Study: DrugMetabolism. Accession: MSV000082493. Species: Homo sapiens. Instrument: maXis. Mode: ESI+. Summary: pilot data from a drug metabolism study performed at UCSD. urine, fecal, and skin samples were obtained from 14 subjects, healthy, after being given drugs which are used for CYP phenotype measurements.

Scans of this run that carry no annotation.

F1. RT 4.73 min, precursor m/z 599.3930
217.181 : 11%
218.859 : 8%
221.146 : 11%
244.156 : 13%
268.137 : 9%
299.132 : 11%
307.180 : 11%
310.884 : 9%
312.895 : 11%
313.152 : 46%
314.161 : 12%
321.232 : 10%
341.307 : 17%
402.259 : 8%
415.182 : 11%
490.135 : 10%
495.175 : 10%
535.928 : 12%
556.186 : 9%
566.374 : 11%
580.205 : 13%
599.386 : 100%

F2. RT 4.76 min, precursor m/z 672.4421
159.141 : 12%
190.143 : 7%
217.017 : 12%
346.242 : 10%
352.097 : 11%
358.872 : 7%
379.206 : 10%
395.249 : 7%
400.749 : 15%
417.164 : 11%
435.217 : 13%
490.259 : 8%
501.997 : 10%
508.153 : 7%
573.349 : 7%
581.950 : 8%
610.991 : 10%
637.034 : 7%
651.882 : 8%
652.950 : 8%
653.053 : 7%
672.436 : 100%

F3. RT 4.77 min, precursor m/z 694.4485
89.059 : 24%
132.919 : 11%
133.083 : 9%
147.100 : 17%
189.112 : 8%
236.990 : 8%
277.121 : 9%
373.952 : 8%
383.961 : 9%
385.101 : 9%
386.236 : 10%
417.243 : 9%
461.784 : 9%
493.273 : 7%
499.126 : 8%
531.113 : 10%
562.204 : 8%
577.312 : 7%
633.206 : 9%
655.208 : 8%
691.968 : 12%
694.442 : 100%

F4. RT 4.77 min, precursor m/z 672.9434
281.178 : 15%
314.787 : 22%
373.250 : 11%
385.216 : 13%
437.123 : 13%
460.145 : 15%
473.180 : 13%
484.881 : 12%
493.233 : 15%
508.124 : 16%
516.258 : 17%
524.927 : 11%
558.352 : 16%
586.020 : 17%
592.202 : 15%
607.272 : 12%
623.602 : 13%
625.098 : 15%
669.950 : 15%
670.420 : 13%
670.944 : 14%
672.935 : 100%

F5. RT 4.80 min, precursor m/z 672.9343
106.086 : 19%
214.139 : 19%
228.911 : 25%
251.166 : 13%
264.957 : 17%
328.838 : 29%
344.212 : 12%
345.237 : 20%
352.256 : 21%
368.752 : 14%
401.984 : 13%
447.347 : 16%
473.180 : 18%
477.778 : 19%
584.949 : 23%
587.309 : 14%
601.360 : 14%
616.159 : 16%
627.200 : 22%
635.068 : 15%
669.961 : 14%
672.941 : 100%

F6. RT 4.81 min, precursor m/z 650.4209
145.130 : 8%
159.135 : 10%
189.115 : 7%
190.152 : 10%
200.939 : 8%
203.176 : 10%
277.208 : 14%
335.193 : 9%
335.898 : 12%
345.243 : 8%
419.276 : 11%
453.258 : 10%
475.394 : 10%
504.091 : 9%
533.043 : 9%
562.590 : 15%
573.062 : 8%
615.289 : 9%
631.443 : 8%
648.463 : 8%
648.575 : 8%
650.417 : 100%

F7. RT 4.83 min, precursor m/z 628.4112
101.058 : 8%
147.098 : 9%
160.145 : 9%
195.126 : 13%
237.139 : 14%
304.186 : 9%
331.958 : 8%
335.181 : 8%
340.956 : 11%
351.168 : 8%
381.254 : 9%
421.244 : 8%
438.893 : 10%
461.276 : 8%
492.749 : 7%
529.076 : 8%
587.242 : 13%
591.259 : 8%
625.033 : 26%
625.389 : 8%
626.400 : 7%
628.410 : 100%

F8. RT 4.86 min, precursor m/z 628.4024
103.081 : 8%
155.113 : 11%
159.137 : 5%
194.127 : 12%
234.976 : 6%
245.168 : 12%
255.118 : 5%
289.921 : 6%
313.011 : 5%
330.277 : 5%
346.842 : 5%
395.161 : 5%
399.263 : 7%
516.213 : 6%
517.296 : 8%
540.211 : 5%
542.966 : 6%
581.108 : 6%
609.053 : 9%
625.037 : 11%
626.278 : 5%
628.410 : 100%

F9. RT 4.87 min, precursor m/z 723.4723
131.107 : 13%
145.121 : 10%
179.118 : 13%
203.169 : 10%
205.137 : 13%
254.168 : 10%
299.145 : 20%
321.184 : 14%
354.237 : 9%
369.258 : 11%
397.266 : 11%
448.129 : 10%
449.187 : 18%
510.142 : 11%
615.039 : 10%
646.565 : 10%
660.340 : 11%
662.054 : 10%
678.994 : 12%
720.472 : 10%
721.500 : 18%
723.474 : 100%

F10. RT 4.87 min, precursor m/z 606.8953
143.108 : 21%
186.942 : 19%
205.141 : 19%
215.145 : 21%
277.141 : 14%
302.895 : 25%
304.983 : 22%
318.323 : 18%
319.215 : 17%
356.299 : 19%
389.879 : 19%
416.290 : 21%
463.370 : 30%
489.425 : 36%
511.252 : 22%
522.662 : 21%
525.447 : 16%
527.290 : 21%
553.351 : 21%
589.463 : 19%
604.281 : 23%
606.899 : 100%

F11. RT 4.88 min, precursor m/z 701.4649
101.094 : 15%
145.120 : 13%
175.031 : 13%
193.128 : 13%
201.114 : 14%
215.132 : 13%
267.120 : 14%
304.740 : 11%
324.009 : 11%
355.181 : 12%
489.193 : 11%
533.381 : 12%
545.278 : 15%
621.256 : 11%
641.005 : 13%
644.007 : 71%
644.986 : 15%
645.031 : 11%
663.449 : 11%
664.281 : 13%
671.934 : 11%
701.458 : 100%

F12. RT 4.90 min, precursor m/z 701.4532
191.124 : 9%
203.167 : 11%
318.185 : 7%
319.225 : 8%
343.209 : 9%
344.217 : 7%
345.230 : 10%
385.196 : 8%
400.146 : 9%
414.794 : 7%
434.220 : 9%
469.429 : 7%
476.048 : 8%
489.277 : 7%
585.212 : 8%
608.095 : 6%
643.290 : 9%
643.371 : 8%
644.016 : 28%
654.469 : 8%
664.916 : 6%
701.455 : 100%

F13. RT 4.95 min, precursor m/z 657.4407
89.056 : 54%
133.060 : 70%
186.965 : 56%
216.921 : 42%
221.172 : 74%
249.162 : 61%
267.183 : 100%
291.006 : 67%
325.999 : 46%
343.226 : 51%
359.221 : 58%
362.189 : 53%
435.743 : 60%
449.271 : 47%
484.189 : 74%
503.289 : 47%
541.183 : 77%
557.982 : 44%
559.210 : 51%
603.290 : 47%
618.056 : 47%
654.950 : 60%

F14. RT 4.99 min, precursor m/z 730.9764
226.959 : 14%
244.840 : 17%
245.146 : 14%
317.213 : 29%
329.159 : 22%
333.104 : 24%
437.244 : 20%
447.319 : 21%
449.290 : 16%
543.959 : 15%
544.065 : 19%
564.331 : 21%
569.311 : 20%
578.207 : 18%
582.251 : 19%
587.739 : 16%
611.418 : 17%
620.926 : 15%
649.012 : 30%
657.883 : 17%
694.196 : 15%
730.975 : 100%

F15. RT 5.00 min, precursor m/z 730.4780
103.075 : 13%
159.137 : 9%
160.139 : 12%
201.104 : 8%
225.880 : 8%
293.193 : 8%
295.205 : 11%
372.734 : 8%
398.131 : 11%
433.279 : 8%
523.264 : 8%
529.227 : 8%
539.842 : 9%
547.011 : 8%
638.822 : 11%
685.271 : 9%
685.424 : 16%
695.206 : 11%
710.229 : 8%
714.071 : 10%
727.995 : 19%
730.483 : 100%

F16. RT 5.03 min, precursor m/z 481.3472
80.948 : 82%
211.076 : 34%
217.045 : 33%
221.075 : 36%
307.208 : 38%
339.252 : 100%
341.181 : 33%
346.778 : 34%
347.190 : 63%
347.266 : 36%
375.145 : 55%
387.348 : 66%
401.331 : 34%
406.032 : 40%
417.382 : 36%
423.349 : 36%
447.350 : 40%
461.319 : 42%
467.377 : 52%
479.276 : 53%
479.343 : 40%
479.390 : 40%

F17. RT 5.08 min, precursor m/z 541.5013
85.100 : 9%
140.154 : 6%
141.125 : 9%
148.086 : 6%
183.031 : 9%
191.105 : 9%
193.055 : 7%
211.203 : 10%
256.265 : 7%
273.181 : 12%
283.262 : 7%
297.238 : 9%
315.190 : 9%
391.341 : 7%
402.336 : 7%
481.247 : 6%
505.293 : 7%
523.489 : 13%
524.501 : 6%
526.330 : 10%
538.343 : 6%
541.501 : 100%

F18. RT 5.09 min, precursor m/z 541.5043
101.070 : 8%
125.080 : 8%
218.921 : 9%
247.169 : 10%
259.082 : 9%
295.279 : 9%
296.146 : 8%
341.276 : 8%
373.100 : 8%
400.717 : 10%
403.316 : 8%
405.330 : 8%
412.248 : 7%
413.007 : 9%
425.271 : 8%
457.244 : 9%
485.090 : 7%
502.283 : 8%
505.279 : 9%
521.404 : 10%
539.340 : 9%
541.506 : 100%

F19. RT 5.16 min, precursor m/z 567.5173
143.071 : 9%
232.143 : 9%
239.059 : 9%
272.146 : 7%
282.277 : 12%
299.308 : 14%
304.837 : 8%
310.309 : 30%
311.140 : 7%
327.336 : 18%
331.299 : 8%
382.210 : 9%
483.264 : 8%
509.234 : 12%
534.346 : 8%
549.501 : 20%
550.514 : 8%
564.292 : 8%
565.297 : 8%
565.551 : 12%
565.579 : 13%
567.515 : 100%

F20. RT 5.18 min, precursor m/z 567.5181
173.102 : 9%
198.184 : 11%
198.956 : 10%
234.201 : 13%
245.931 : 10%
280.283 : 8%
282.284 : 10%
283.278 : 14%
305.059 : 11%
310.314 : 19%
327.353 : 10%
368.346 : 8%
374.209 : 10%
386.242 : 9%
529.266 : 11%
545.289 : 9%
549.511 : 25%
550.016 : 10%
553.685 : 10%
565.285 : 15%
565.569 : 20%
567.521 : 100%

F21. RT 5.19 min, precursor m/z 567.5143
114.062 : 14%
128.108 : 12%
161.098 : 12%
216.134 : 11%
219.174 : 11%
257.148 : 11%
264.938 : 13%
275.153 : 11%
281.296 : 15%
282.284 : 19%
309.325 : 15%
310.323 : 15%
317.154 : 16%
327.339 : 17%
328.345 : 33%
346.181 : 15%
535.335 : 13%
564.421 : 19%
564.636 : 15%
565.443 : 13%
565.574 : 51%
567.518 : 100%

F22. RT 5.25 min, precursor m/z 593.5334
87.080 : 5%
184.891 : 7%
279.232 : 6%
295.227 : 5%
298.126 : 5%
337.206 : 4%
370.833 : 5%
384.197 : 6%
391.318 : 5%
393.216 : 7%
407.316 : 5%
411.368 : 7%
426.830 : 6%
497.125 : 5%
555.367 : 4%
557.385 : 5%
575.512 : 19%
576.528 : 11%
591.411 : 5%
591.466 : 7%
591.898 : 5%
593.531 : 100%

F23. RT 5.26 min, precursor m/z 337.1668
153.017 : 12%
154.997 : 11%
170.994 : 27%
180.988 : 12%
189.003 : 17%
190.137 : 10%
190.998 : 12%
192.994 : 17%
195.046 : 11%
197.044 : 11%
199.000 : 10%
201.004 : 14%
203.025 : 34%
211.022 : 13%
213.022 : 14%
221.079 : 10%
222.072 : 14%
225.044 : 28%
235.098 : 14%
239.057 : 42%
301.291 : 15%
337.167 : 100%

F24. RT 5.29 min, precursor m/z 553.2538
107.970 : 11%
125.129 : 7%
145.120 : 9%
181.005 : 9%
187.010 : 10%
203.178 : 9%
209.146 : 9%
217.890 : 9%
239.172 : 14%
276.167 : 12%
338.175 : 9%
373.237 : 10%
406.845 : 8%
407.312 : 9%
511.370 : 8%
519.400 : 8%
534.276 : 9%
535.418 : 9%
542.096 : 8%
550.632 : 60%
551.637 : 26%
553.261 : 100%

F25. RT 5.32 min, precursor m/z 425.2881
137.096 : 8%
147.118 : 6%
240.849 : 8%
253.243 : 6%
271.854 : 6%
296.875 : 5%
307.293 : 6%
332.969 : 9%
363.302 : 10%
363.995 : 7%
371.159 : 5%
388.333 : 4%
389.300 : 6%
405.329 : 12%
408.347 : 4%
409.387 : 4%
425.289 : 100%

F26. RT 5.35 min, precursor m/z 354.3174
75.025 : 23%
77.003 : 13%
99.065 : 12%
113.079 : 27%
139.074 : 10%
141.138 : 10%
167.119 : 9%
169.146 : 11%
208.222 : 10%
226.954 : 11%
247.204 : 16%
295.278 : 14%
297.150 : 12%
313.266 : 20%
313.295 : 33%
314.311 : 11%
331.302 : 100%
332.304 : 37%
333.302 : 20%
337.317 : 10%
350.315 : 8%
354.323 : 52%

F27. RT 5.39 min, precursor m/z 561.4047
99.044 : 29%
135.099 : 29%
185.005 : 26%
205.143 : 33%
272.057 : 26%
281.172 : 61%
282.281 : 60%
283.190 : 29%
291.099 : 27%
309.325 : 27%
320.069 : 29%
337.241 : 57%
362.253 : 31%
447.187 : 32%
505.740 : 29%
516.285 : 30%
524.303 : 31%
525.240 : 30%
525.353 : 42%
525.410 : 40%
526.257 : 29%
559.393 : 100%

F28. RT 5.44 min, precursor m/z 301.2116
96.089 : 2%
107.083 : 2%
110.101 : 1%
113.132 : 2%
117.075 : 2%
117.089 : 2%
151.108 : 1%
182.191 : 2%
220.214 : 2%
220.256 : 1%
224.209 : 2%
240.235 : 3%
257.249 : 1%
258.251 : 12%
260.915 : 1%
275.265 : 2%
276.254 : 3%
299.149 : 1%
299.187 : 2%
299.250 : 2%
301.213 : 100%

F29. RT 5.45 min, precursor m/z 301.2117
81.064 : 6%
95.084 : 5%
110.103 : 6%
125.069 : 6%
125.132 : 7%
135.101 : 6%
148.983 : 7%
159.136 : 10%
162.908 : 7%
190.162 : 7%
199.122 : 6%
240.240 : 15%
241.245 : 4%
253.256 : 6%
257.187 : 4%
258.237 : 5%
259.251 : 6%
275.248 : 5%
299.143 : 6%
299.180 : 7%
301.211 : 100%

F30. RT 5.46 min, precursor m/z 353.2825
78.007 : 39%
82.943 : 33%
97.101 : 33%
113.077 : 37%
117.074 : 31%
121.066 : 63%
131.086 : 30%
146.997 : 32%
181.049 : 31%
199.070 : 41%
210.078 : 37%
230.141 : 37%
247.079 : 41%
283.118 : 38%
295.237 : 32%
295.286 : 62%
296.282 : 37%
313.295 : 100%
314.297 : 49%
315.293 : 53%
331.309 : 48%
333.310 : 30%

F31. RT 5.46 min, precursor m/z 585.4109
230.149 : 2%
267.197 : 3%
297.113 : 2%
299.143 : 4%
299.253 : 2%
320.338 : 2%
359.219 : 2%
361.231 : 100%
362.232 : 20%
413.175 : 2%
507.302 : 2%
516.384 : 2%
565.291 : 3%
565.380 : 4%
582.496 : 2%
583.257 : 4%
583.394 : 10%
585.412 : 75%

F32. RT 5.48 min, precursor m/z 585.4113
174.136 : 3%
269.072 : 3%
285.140 : 6%
288.159 : 2%
297.699 : 3%
299.133 : 2%
307.104 : 3%
307.181 : 2%
311.151 : 4%
311.274 : 3%
334.203 : 2%
337.235 : 2%
338.257 : 3%
361.232 : 100%
362.234 : 36%
363.245 : 5%
543.329 : 3%
567.395 : 4%
567.473 : 3%
583.268 : 4%
583.395 : 5%
585.411 : 88%

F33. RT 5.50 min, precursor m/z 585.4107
155.145 : 2%
249.106 : 4%
299.135 : 5%
309.208 : 2%
332.192 : 3%
337.229 : 4%
339.262 : 4%
361.232 : 100%
362.237 : 22%
363.237 : 4%
566.310 : 2%
582.544 : 2%
583.408 : 7%
585.410 : 69%

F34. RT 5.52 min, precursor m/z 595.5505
157.110 : 10%
165.126 : 11%
200.135 : 10%
259.830 : 11%
352.267 : 10%
373.190 : 25%
391.204 : 44%
393.208 : 11%
400.302 : 10%
447.339 : 14%
557.382 : 17%
559.467 : 18%
561.476 : 16%
575.477 : 24%
577.494 : 11%
577.543 : 17%
579.539 : 11%
592.459 : 12%
592.496 : 12%
593.467 : 20%
593.519 : 12%
595.549 : 100%

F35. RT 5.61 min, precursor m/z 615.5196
101.082 : 23%
241.054 : 23%
281.246 : 17%
282.250 : 19%
299.139 : 19%
299.261 : 34%
300.264 : 36%
337.229 : 42%
339.257 : 20%
349.879 : 21%
405.204 : 17%
407.350 : 18%
473.369 : 36%
480.797 : 18%
524.292 : 19%
540.016 : 18%
577.341 : 21%
579.329 : 19%
581.280 : 18%
612.452 : 24%
612.911 : 24%
613.442 : 100%

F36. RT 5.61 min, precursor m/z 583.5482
145.090 : 18%
191.904 : 17%
215.053 : 23%
299.151 : 18%
299.305 : 20%
343.222 : 16%
346.261 : 19%
361.237 : 100%
399.178 : 23%
454.324 : 25%
466.240 : 19%
488.362 : 18%
509.136 : 17%
537.225 : 21%
558.014 : 19%
563.493 : 16%
566.174 : 26%
566.544 : 26%
567.388 : 42%
581.316 : 17%
581.559 : 19%
583.547 : 66%

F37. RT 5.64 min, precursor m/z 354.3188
77.003 : 7%
99.062 : 8%
101.043 : 16%
113.076 : 11%
117.073 : 19%
125.127 : 7%
131.086 : 19%
147.081 : 17%
230.140 : 7%
231.870 : 8%
253.071 : 7%
295.290 : 13%
296.298 : 12%
297.258 : 7%
297.291 : 8%
304.157 : 8%
311.290 : 9%
313.288 : 17%
314.293 : 22%
331.244 : 7%
331.303 : 100%
354.317 : 35%

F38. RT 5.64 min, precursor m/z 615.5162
191.126 : 41%
195.174 : 46%
199.024 : 32%
245.228 : 75%
263.205 : 36%
263.238 : 33%
282.233 : 42%
284.818 : 38%
299.146 : 34%
313.223 : 34%
335.214 : 78%
338.231 : 37%
361.290 : 32%
441.174 : 34%
465.256 : 31%
495.343 : 33%
542.488 : 35%
570.325 : 33%
574.945 : 32%
578.326 : 32%
613.312 : 62%
613.439 : 100%

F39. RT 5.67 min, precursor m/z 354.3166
77.008 : 10%
99.063 : 20%
113.078 : 16%
117.068 : 16%
118.080 : 10%
129.072 : 9%
131.089 : 18%
132.090 : 20%
139.094 : 8%
147.083 : 10%
149.090 : 9%
156.889 : 11%
179.192 : 11%
197.078 : 9%
295.279 : 13%
313.293 : 55%
314.294 : 8%
315.308 : 11%
331.305 : 100%
349.321 : 12%
350.315 : 10%
354.314 : 25%

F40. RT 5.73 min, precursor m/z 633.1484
97.063 : 6%
144.109 : 5%
154.127 : 4%
223.063 : 6%
265.124 : 5%
283.057 : 5%
339.258 : 3%
352.192 : 5%
355.077 : 6%
356.078 : 7%
361.027 : 5%
373.105 : 5%
387.242 : 6%
497.353 : 4%
567.837 : 6%
599.353 : 5%
617.467 : 5%
630.262 : 4%
630.376 : 5%
630.553 : 4%
631.447 : 4%
633.149 : 100%

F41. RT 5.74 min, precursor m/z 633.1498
223.070 : 2%
297.083 : 2%
317.265 : 2%
341.246 : 3%
355.070 : 2%
356.067 : 3%
357.068 : 4%
358.071 : 2%
372.100 : 5%
373.100 : 4%
374.111 : 3%
447.128 : 3%
495.369 : 2%
523.304 : 2%
615.450 : 2%
620.307 : 2%
630.408 : 2%
631.362 : 2%
631.414 : 3%
631.482 : 2%
631.537 : 2%
633.149 : 100%

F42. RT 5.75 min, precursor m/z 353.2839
81.068 : 41%
95.085 : 34%
117.070 : 36%
131.095 : 47%
159.142 : 41%
285.023 : 78%
311.276 : 36%
313.298 : 89%
314.296 : 58%
331.304 : 30%
332.309 : 39%
335.186 : 50%
335.291 : 33%
351.175 : 91%
351.264 : 100%

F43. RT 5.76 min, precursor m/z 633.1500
223.064 : 6%
270.901 : 7%
299.064 : 7%
300.144 : 6%
329.241 : 7%
331.104 : 12%
332.104 : 10%
343.101 : 7%
344.107 : 8%
353.278 : 15%
355.069 : 6%
356.074 : 8%
357.063 : 14%
371.106 : 5%
373.104 : 10%
431.087 : 7%
615.453 : 10%
630.233 : 16%
631.240 : 8%
631.452 : 22%
631.574 : 6%
633.149 : 100%

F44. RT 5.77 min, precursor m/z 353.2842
75.025 : 1%
89.044 : 4%
111.062 : 2%
141.085 : 2%
157.118 : 1%
169.087 : 1%
181.085 : 2%
187.153 : 3%
188.113 : 2%
204.863 : 2%
263.164 : 2%
293.239 : 2%
296.290 : 4%
313.304 : 4%
315.085 : 2%
322.338 : 1%
331.306 : 10%
351.136 : 2%
351.251 : 2%
353.285 : 100%

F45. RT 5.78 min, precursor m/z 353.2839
99.121 : 4%
117.075 : 3%
131.088 : 4%
163.149 : 4%
249.098 : 2%
265.133 : 4%
313.289 : 3%
329.301 : 2%
331.028 : 3%
331.293 : 5%
336.311 : 2%
349.321 : 2%
351.249 : 3%
353.279 : 100%

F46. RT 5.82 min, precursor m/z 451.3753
123.042 : 6%
151.115 : 7%
169.167 : 7%
169.191 : 8%
239.125 : 7%
276.015 : 10%
280.233 : 7%
300.811 : 7%
309.104 : 7%
336.794 : 7%
341.043 : 7%
367.196 : 7%
371.160 : 8%
381.301 : 7%
387.264 : 9%
405.376 : 7%
408.166 : 7%
417.383 : 7%
422.776 : 7%
437.507 : 7%
449.281 : 6%
451.376 : 100%

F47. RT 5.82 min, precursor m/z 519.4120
143.104 : 2%
147.117 : 3%
155.107 : 4%
212.065 : 3%
222.162 : 2%
237.150 : 2%
239.161 : 100%
240.162 : 13%
266.172 : 2%
303.231 : 19%
304.255 : 2%
344.760 : 2%
347.161 : 2%
363.325 : 2%
389.383 : 3%
415.286 : 2%
485.121 : 2%
487.410 : 5%
503.409 : 6%
505.427 : 6%
517.326 : 3%
517.381 : 6%

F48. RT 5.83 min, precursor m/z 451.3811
95.078 : 6%
99.116 : 9%
153.112 : 9%
156.987 : 8%
222.049 : 9%
227.189 : 11%
239.124 : 8%
251.231 : 9%
280.865 : 9%
293.173 : 6%
302.836 : 9%
305.117 : 6%
365.049 : 13%
379.173 : 8%
401.055 : 8%
403.391 : 6%
405.366 : 6%
408.063 : 7%
431.389 : 7%
449.252 : 12%
449.355 : 6%
451.379 : 100%

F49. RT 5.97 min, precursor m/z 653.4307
156.987 : 8%
170.993 : 11%
199.003 : 11%
202.095 : 10%
224.103 : 10%
263.235 : 9%
316.842 : 9%
371.173 : 16%
373.193 : 24%
374.180 : 17%
375.184 : 16%
388.204 : 12%
391.197 : 100%
392.188 : 14%
393.197 : 44%
433.075 : 9%
561.535 : 11%
587.358 : 8%
617.041 : 10%
619.440 : 10%
650.545 : 9%
653.427 : 30%

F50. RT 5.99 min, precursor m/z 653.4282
87.043 : 11%
101.054 : 12%
115.969 : 10%
154.029 : 10%
165.128 : 10%
243.066 : 11%
245.231 : 11%
255.013 : 11%
255.051 : 17%
281.250 : 25%
284.802 : 10%
290.978 : 11%
320.867 : 11%
339.159 : 10%
371.169 : 21%
373.187 : 35%
375.202 : 14%
391.197 : 100%
392.189 : 14%
393.192 : 30%
394.208 : 12%
619.452 : 10%

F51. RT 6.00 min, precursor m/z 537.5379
80.948 : 8%
90.979 : 5%
148.044 : 6%
183.137 : 5%
238.000 : 5%
253.074 : 4%
281.298 : 26%
282.279 : 36%
283.281 : 17%
284.809 : 5%
299.302 : 37%
313.304 : 5%
346.974 : 5%
394.951 : 6%
419.235 : 6%
420.797 : 5%
469.403 : 4%
470.970 : 6%
489.811 : 7%
498.364 : 8%
534.379 : 5%
537.540 : 100%

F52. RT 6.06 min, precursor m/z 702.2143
223.064 : 59%
225.037 : 16%
266.998 : 16%
281.050 : 25%
282.060 : 17%
283.055 : 32%
285.007 : 28%
285.998 : 15%
297.082 : 26%
298.088 : 18%
299.061 : 43%
341.016 : 19%
342.022 : 16%
355.069 : 57%
356.070 : 26%
359.028 : 25%
371.101 : 100%
372.103 : 60%
429.084 : 30%
445.122 : 34%
447.125 : 16%
663.456 : 34%

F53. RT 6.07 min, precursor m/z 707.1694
146.911 : 3%
164.989 : 2%
223.069 : 3%
226.955 : 3%
258.815 : 2%
283.049 : 3%
299.073 : 4%
342.023 : 3%
357.064 : 3%
360.023 : 2%
369.789 : 3%
371.103 : 4%
372.097 : 5%
373.102 : 8%
381.360 : 3%
398.867 : 2%
431.079 : 2%
447.117 : 7%
559.521 : 4%
667.296 : 2%
669.208 : 3%
707.166 : 100%

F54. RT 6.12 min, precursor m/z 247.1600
83.061 : 5%
124.088 : 100%
125.085 : 15%
126.085 : 4%
148.086 : 11%
165.099 : 4%
206.144 : 13%
247.160 : 5%

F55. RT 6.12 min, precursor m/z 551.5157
149.125 : 43%
163.065 : 41%
179.102 : 38%
208.894 : 30%
218.850 : 36%
256.817 : 36%
266.933 : 30%
271.313 : 46%
283.277 : 36%
283.299 : 48%
298.343 : 81%
299.302 : 58%
300.316 : 33%
381.260 : 33%
426.225 : 48%
437.391 : 37%
461.368 : 34%
484.403 : 42%
509.313 : 36%
512.383 : 31%
548.432 : 69%
551.518 : 100%

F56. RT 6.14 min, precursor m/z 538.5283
107.967 : 2%
281.295 : 38%
282.279 : 100%
283.285 : 21%
284.288 : 4%
299.305 : 56%
300.311 : 11%
362.321 : 2%

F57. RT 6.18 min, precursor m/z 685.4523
165.930 : 100%
187.032 : 60%
190.902 : 65%
198.870 : 79%
222.978 : 88%
223.912 : 69%
281.260 : 67%
284.811 : 58%
285.811 : 67%
361.841 : 58%
459.848 : 56%
471.346 : 56%
519.267 : 69%
531.868 : 67%
598.425 : 73%
620.528 : 65%
643.975 : 56%
646.450 : 69%
648.457 : 60%
683.422 : 100%
683.511 : 69%
683.628 : 60%

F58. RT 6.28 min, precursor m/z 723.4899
80.947 : 3%
328.330 : 3%
409.088 : 3%
415.693 : 3%
453.712 : 3%
462.697 : 3%
495.262 : 7%
495.298 : 3%
496.268 : 4%
535.607 : 3%
551.323 : 3%
607.393 : 10%
624.464 : 3%
629.064 : 4%
663.462 : 14%
664.459 : 13%
685.227 : 3%
685.434 : 100%
686.438 : 51%
687.431 : 11%
688.919 : 3%
702.028 : 3%

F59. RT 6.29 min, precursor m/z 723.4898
496.279 : 4%
551.322 : 4%
552.326 : 4%
607.386 : 10%
608.391 : 4%
663.400 : 2%
663.455 : 20%
664.443 : 3%
685.367 : 3%
685.437 : 100%
686.436 : 25%
687.450 : 6%

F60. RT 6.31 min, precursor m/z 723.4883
281.843 : 2%
495.262 : 6%
551.330 : 11%
607.398 : 9%
608.388 : 4%
663.451 : 11%
664.459 : 7%
665.457 : 3%
685.342 : 3%
685.435 : 100%
686.441 : 38%
687.448 : 6%
721.481 : 2%
